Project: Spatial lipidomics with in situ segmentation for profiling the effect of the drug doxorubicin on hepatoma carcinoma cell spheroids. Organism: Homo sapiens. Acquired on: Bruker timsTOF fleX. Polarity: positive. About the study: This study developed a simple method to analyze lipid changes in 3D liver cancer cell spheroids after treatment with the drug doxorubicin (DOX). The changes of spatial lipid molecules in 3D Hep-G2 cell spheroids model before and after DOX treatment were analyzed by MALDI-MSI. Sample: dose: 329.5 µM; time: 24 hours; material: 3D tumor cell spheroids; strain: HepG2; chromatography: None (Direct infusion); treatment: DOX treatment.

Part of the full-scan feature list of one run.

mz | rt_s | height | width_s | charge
273.035 | 299 | 3.7e4 | 1 | -
184.070 | 299 | 3.3e4 | 1 | -
365.101 | 299 | 1.0e5 | 1 | 1
365.101 | 304 | 1.6e5 | 2 | -
273.035 | 304 | 2.8e4 | 0 | 1
365.101 | 305 | 1.8e5 | 2 | 1
184.070 | 307 | 4.7e4 | 1 | 1
273.035 | 307 | 2.9e4 | 1 | 1
365.101 | 312 | 2.0e5 | 1 | 1
365.101 | 314 | 1.9e5 | 2 | 1
184.070 | 317 | 2.7e4 | 1 | 1
365.101 | 318 | 1.3e5 | 1 | 1
365.101 | 320 | 1.8e5 | 1 | 1
365.101 | 322 | 1.8e5 | 1 | 1
184.070 | 325 | 3.0e4 | 1 | 1
365.100 | 326 | 1.3e5 | 1 | 1
365.101 | 328 | 1.7e5 | 1 | 1
365.100 | 331 | 2.2e5 | 1 | 1
365.101 | 332 | 1.5e5 | 1 | 1
365.101 | 335 | 2.0e5 | 1 | 1
184.070 | 335 | 3.5e4 | 1 | 1
365.100 | 336 | 1.9e5 | 1 | 1
273.035 | 337 | 3.3e4 | 1 | 1
496.715 | 339 | 2.9e4 | 0 | -
365.100 | 339 | 1.6e5 | 1 | 1
184.070 | 342 | 2.7e4 | 1 | 1
365.101 | 343 | 2.2e5 | 1 | 1
184.070 | 344 | 3.4e4 | 1 | 1
365.101 | 345 | 2.3e5 | 1 | 1
273.036 | 346 | 3.8e4 | 1 | 1
184.070 | 346 | 3.6e4 | 1 | 1
365.101 | 347 | 2.2e5 | 1 | -
366.104 | 347 | 2.8e4 | 1 | 1
365.101 | 349 | 1.1e5 | 1 | -
365.101 | 351 | 3.0e5 | 0 | 1
381.074 | 351 | 3.2e4 | 0 | 1
365.101 | 353 | 1.8e5 | 1 | 1
273.036 | 354 | 4.9e4 | 1 | 1
184.070 | 354 | 3.0e4 | 1 | 1
365.101 | 355 | 1.8e5 | 1 | 1
365.101 | 360 | 4.1e5 | 0 | 1
381.074 | 360 | 5.4e4 | 0 | 1
203.049 | 360 | 4.3e4 | 0 | 1
365.101 | 362 | 2.4e5 | 1 | 1
273.035 | 363 | 2.7e4 | 1 | 1
184.070 | 363 | 3.3e4 | 0 | 1
184.070 | 364 | 3.2e4 | 0 | 1
365.100 | 364 | 1.8e5 | 1 | 1
365.101 | 370 | 2.2e5 | 1 | 1
273.035 | 371 | 3.0e4 | 1 | 1
365.101 | 372 | 2.4e5 | 1 | 1
273.035 | 373 | 3.1e4 | 0 | 1
365.101 | 374 | 1.2e5 | 1 | 1
184.070 | 375 | 3.8e4 | 1 | 1
184.070 | 378 | 2.7e4 | 0 | 1
365.101 | 379 | 2.0e5 | 1 | 1
273.035 | 380 | 2.8e4 | 1 | 1
365.101 | 381 | 2.1e5 | 1 | 1
365.101 | 382 | 1.7e5 | 1 | 1
365.100 | 383 | 1.1e5 | 1 | 1
184.070 | 385 | 4.7e4 | 0 | 1
365.101 | 387 | 2.3e5 | 1 | 1
273.036 | 388 | 3.7e4 | 0 | 1
365.101 | 389 | 1.5e5 | 1 | 1
365.101 | 391 | 1.3e5 | 1 | 1
184.070 | 393 | 3.9e4 | 0 | 1
365.101 | 394 | 8.6e4 | 2 | 1
184.070 | 394 | 3.8e4 | 1 | 1
365.101 | 396 | 2.1e5 | 1 | 1
365.100 | 400 | 9.0e4 | 1 | -
184.070 | 401 | 3.7e4 | 0 | 1
184.070 | 402 | 3.6e4 | 1 | 1
184.070 | 403 | 4.2e4 | 0 | 1
365.101 | 405 | 1.9e5 | 1 | 1
366.104 | 407 | 2.9e4 | 2 | 1
365.101 | 410 | 1.1e5 | 1 | 1
184.070 | 411 | 3.8e4 | 1 | 1
184.070 | 412 | 3.0e4 | 1 | 1
365.101 | 413 | 1.9e5 | 1 | 1
365.101 | 418 | 1.2e5 | 1 | 1
184.070 | 419 | 2.7e4 | 1 | 1
184.070 | 420 | 3.6e4 | 1 | 1
365.101 | 422 | 1.9e5 | 1 | 1
184.070 | 427 | 3.4e4 | 1 | -
365.101 | 428 | 9.7e4 | 1 | 1
365.101 | 431 | 1.8e5 | 1 | 1
273.035 | 432 | 3.3e4 | 1 | 1
184.070 | 432 | 2.8e4 | 1 | 1
365.101 | 433 | 1.4e5 | 1 | 1
184.070 | 436 | 3.5e4 | 1 | 1
365.101 | 439 | 1.4e5 | 2 | 1
273.035 | 441 | 3.1e4 | 1 | 1
184.070 | 441 | 2.7e4 | 1 | 1
365.101 | 441 | 1.5e5 | 1 | 1
184.070 | 443 | 4.5e4 | 0 | 1
365.100 | 444 | 9.3e4 | 1 | -
184.070 | 444 | 3.5e4 | 1 | 1
365.101 | 448 | 1.2e5 | 2 | 1
273.035 | 449 | 3.6e4 | 1 | 1
365.100 | 450 | 1.3e5 | 1 | 1
184.070 | 453 | 4.8e4 | 1 | -
365.101 | 453 | 9.4e4 | 1 | -
184.070 | 454 | 3.6e4 | 1 | 1
184.070 | 460 | 3.1e4 | 1 | -
184.070 | 463 | 4.4e4 | 1 | 1
365.101 | 463 | 8.6e4 | 1 | 1
365.101 | 466 | 9.5e4 | 3 | 1
273.036 | 467 | 3.2e4 | 0 | 1
365.101 | 467 | 1.1e5 | 1 | 1
184.070 | 470 | 3.4e4 | 0 | 1
365.101 | 470 | 6.6e4 | 0 | 1
184.070 | 473 | 3.9e4 | 1 | 1
365.101 | 474 | 1.0e5 | 2 | 1
273.035 | 476 | 3.5e4 | 1 | 1
365.100 | 476 | 1.2e5 | 1 | 1
365.101 | 479 | 1.0e5 | 1 | 1
184.070 | 481 | 3.5e4 | 1 | 1
184.070 | 483 | 3.7e4 | 1 | 1
365.101 | 484 | 1.5e5 | 1 | 1
273.035 | 484 | 3.5e4 | 1 | -
184.070 | 485 | 3.8e4 | 1 | -
184.070 | 487 | 3.2e4 | 1 | 1
184.070 | 489 | 3.6e4 | 1 | -
184.070 | 490 | 4.0e4 | 1 | 1
184.070 | 491 | 4.2e4 | 0 | 1
365.101 | 493 | 1.4e5 | 1 | 1
184.070 | 493 | 4.6e4 | 1 | 1
273.036 | 494 | 4.2e4 | 1 | -
365.101 | 494 | 1.1e5 | 0 | 1
184.070 | 495 | 2.9e4 | 1 | 1
184.070 | 500 | 3.7e4 | 1 | 1
365.101 | 501 | 1.3e5 | 2 | 1
273.035 | 502 | 3.2e4 | 1 | 1
184.070 | 502 | 4.2e4 | 1 | 1
365.101 | 503 | 1.1e5 | 1 | 1
496.715 | 504 | 3.3e4 | 0 | 1
365.101 | 508 | 9.2e4 | 2 | 1
184.070 | 508 | 3.3e4 | 1 | -
184.070 | 509 | 3.4e4 | 1 | 1
365.101 | 510 | 2.2e5 | 2 | 1
184.070 | 511 | 2.8e4 | 0 | 1
365.101 | 511 | 1.2e5 | 1 | 1
184.070 | 511 | 4.2e4 | 1 | 1
184.070 | 515 | 3.2e4 | 0 | 1
184.070 | 517 | 3.4e4 | 0 | 1
365.101 | 519 | 2.1e5 | 2 | 1
184.070 | 520 | 3.4e4 | 0 | -
273.035 | 520 | 3.3e4 | 0 | 1
184.070 | 520 | 4.1e4 | 1 | 1
365.101 | 522 | 1.2e5 | 1 | 1
184.070 | 523 | 4.2e4 | 2 | -
184.070 | 525 | 3.1e4 | 1 | 1
184.070 | 526 | 2.8e4 | 1 | 1
365.101 | 527 | 1.9e5 | 2 | 1
184.070 | 529 | 3.3e4 | 1 | 1
273.036 | 529 | 3.2e4 | 1 | 1
184.070 | 532 | 4.9e4 | 1 | 1
184.070 | 534 | 3.0e4 | 1 | 1
365.101 | 537 | 1.7e5 | 1 | 1
273.036 | 538 | 3.0e4 | 1 | 1
184.070 | 538 | 3.3e4 | 1 | -
184.070 | 539 | 3.8e4 | 1 | 1
365.101 | 540 | 1.0e5 | 1 | -
184.070 | 542 | 5.4e4 | 0 | 1
184.070 | 544 | 3.2e4 | 1 | 1
365.101 | 546 | 2.5e5 | 1 | 1
184.070 | 548 | 2.7e4 | 1 | 1
365.101 | 549 | 1.3e5 | 1 | 1
184.070 | 550 | 5.3e4 | 1 | 1
184.070 | 553 | 3.2e4 | 1 | 1
365.101 | 554 | 2.4e5 | 1 | 1
365.101 | 555 | 1.5e5 | 1 | 1
273.035 | 556 | 2.7e4 | 1 | 1
184.070 | 556 | 2.9e4 | 1 | 1
365.101 | 558 | 1.1e5 | 1 | 1
184.070 | 559 | 5.5e4 | 1 | 1
184.070 | 561 | 3.7e4 | 1 | 1
760.575 | 561 | 2.7e4 | 1 | 1
184.070 | 562 | 3.3e4 | 1 | -
365.101 | 563 | 1.9e5 | 1 | 1
382.820 | 563 | 5.4e4 | 1 | -
381.813 | 563 | 3.1e4 | 1 | -
365.101 | 564 | 1.3e5 | 1 | -
273.035 | 565 | 3.7e4 | 1 | 1
184.070 | 568 | 5.0e4 | 1 | 1
365.101 | 572 | 2.5e5 | 2 | 1
184.070 | 574 | 2.7e4 | 2 | 1
184.070 | 578 | 3.3e4 | 1 | 1
365.101 | 579 | 8.1e4 | 1 | 1
184.070 | 579 | 3.1e4 | 0 | 1
365.101 | 582 | 2.4e5 | 2 | 1
273.036 | 583 | 4.6e4 | 0 | 1
184.070 | 583 | 3.2e4 | 1 | 1
184.070 | 587 | 3.3e4 | 2 | 1
365.101 | 590 | 2.6e5 | 2 | 1
273.036 | 592 | 3.0e4 | 0 | 1
365.101 | 594 | 1.1e5 | 1 | 1
184.070 | 594 | 2.8e4 | 1 | 1
184.070 | 597 | 3.2e4 | 1 | 1
365.101 | 599 | 2.2e5 | 1 | 1
